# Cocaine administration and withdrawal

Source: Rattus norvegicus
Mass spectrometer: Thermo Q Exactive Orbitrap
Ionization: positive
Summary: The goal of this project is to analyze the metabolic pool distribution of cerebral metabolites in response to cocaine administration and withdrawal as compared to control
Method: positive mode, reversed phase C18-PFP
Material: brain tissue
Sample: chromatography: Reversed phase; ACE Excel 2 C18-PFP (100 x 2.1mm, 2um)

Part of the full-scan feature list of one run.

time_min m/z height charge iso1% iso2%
4.04 947.0 2.7e4 - - -
4.05 936.6 8.5e4 1 34 -
4.05 774.2 7.9e4 - - -
4.05 773.7 7.6e4 1 79 -
4.05 340.4 5.9e4 1 32 -
4.05 789.9 5.1e4 - - -
4.05 787.5 4.2e4 - - -
4.05 910.4 3.1e4 - - -
4.05 808.1 2.8e4 - - -
4.06 560.4 5.5e4 1 14 -
4.06 568.8 5.1e4 - - -
4.06 570.3 4.0e4 - - -
4.06 580.0 3.9e4 - - -
4.06 569.5 3.5e4 - - -
4.06 959.1 3.5e4 - - -
4.06 780.9 3.4e4 - - -
4.06 801.8 2.9e4 1 65 -
4.06 951.8 5.8e4 - - -
4.06 391.0 4.0e4 - - -
4.07 334.2 4.1e4 - - -
4.07 985.3 3.0e4 - - -
4.07 950.7 2.9e4 - - -
4.07 871.4 2.9e4 - - -
4.07 903.7 2.8e4 - - -
4.08 957.5 6.6e4 - - -
4.08 917.0 5.5e4 - - -
4.08 405.5 4.5e4 - - -
4.08 842.6 3.4e4 - - -
4.08 982.4 3.0e4 - - -
4.08 836.0 3.0e4 - - -
4.08 764.3 2.7e4 - - -
4.09 590.9 7.7e4 - - -
4.09 405.9 5.4e4 - - -
4.09 807.6 4.1e4 - - -
4.09 582.4 3.6e4 1 45 -
4.09 592.5 3.3e4 - - -
4.09 601.9 3.2e4 - - -
4.09 845.8 2.9e4 1 71 -
4.09 394.4 2.8e4 - - -
4.10 939.0 4.6e4 1 49 -
